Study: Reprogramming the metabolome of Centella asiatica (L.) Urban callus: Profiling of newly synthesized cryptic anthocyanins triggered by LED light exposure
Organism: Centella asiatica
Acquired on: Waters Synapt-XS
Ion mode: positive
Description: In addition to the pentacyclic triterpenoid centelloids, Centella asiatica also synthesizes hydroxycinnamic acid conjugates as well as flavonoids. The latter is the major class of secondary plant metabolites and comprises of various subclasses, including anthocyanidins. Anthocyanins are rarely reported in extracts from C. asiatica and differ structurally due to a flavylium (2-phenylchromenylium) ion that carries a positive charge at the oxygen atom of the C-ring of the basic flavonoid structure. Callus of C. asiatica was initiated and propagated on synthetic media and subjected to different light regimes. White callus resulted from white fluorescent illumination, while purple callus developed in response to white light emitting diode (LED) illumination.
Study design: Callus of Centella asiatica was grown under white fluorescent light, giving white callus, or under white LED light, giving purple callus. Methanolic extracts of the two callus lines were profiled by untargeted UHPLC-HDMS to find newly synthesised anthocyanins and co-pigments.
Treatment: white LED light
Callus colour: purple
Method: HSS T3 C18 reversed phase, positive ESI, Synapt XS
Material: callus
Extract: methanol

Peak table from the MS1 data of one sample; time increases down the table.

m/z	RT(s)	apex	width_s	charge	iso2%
262.170	614	2.0e2	2	-	-
533.248	614	4.4e2	2	-	-
615.318	615	2.6e2	3	-	-
445.212	615	2.3e2	3	-	-
353.137	615	3.2e2	2	-	-
599.317	615	2.3e2	3	-	-
229.164	615	2.1e2	9	-	-
344.203	616	3.0e2	2	-	-
303.247	616	2.4e2	1	-	-
617.204	616	2.1e2	3	-	-
200.005	616	2.0e2	2	-	-
194.138	616	2.0e2	7	-	-
436.259	616	7.0e2	4	-	-
293.236	616	2.8e2	6	-	-
177.071	616	5.1e2	2	-	-
555.189	616	2.4e2	1	-	-
555.209	616	2.3e2	3	1	-
401.214	616	2.3e2	2	-	-
559.327	616	2.1e2	4	-	-
339.138	617	3.6e2	2	-	-
354.311	617	3.3e2	3	-	-
329.182	617	3.5e2	3	-	-
387.141	617	3.2e2	4	-	-
354.322	617	2.9e2	3	-	-
343.204	617	2.5e2	2	-	-
280.119	617	2.4e2	2	-	-
487.354	617	2.1e2	2	-	-
441.211	618	5.6e2	3	-	-
354.314	618	3.1e2	7	-	-
457.203	618	2.2e2	3	-	-
457.211	619	3.0e2	2	-	-
295.125	619	2.1e2	2	-	-
280.124	619	2.6e2	5	-	-
354.321	620	2.6e2	3	-	-
415.197	621	5.6e2	3	-	-
410.236	621	4.4e2	1	-	-
481.156	621	2.4e2	3	-	-
410.247	621	2.6e2	3	-	-
416.195	621	2.1e2	3	-	-
489.256	622	2.2e2	3	-	-
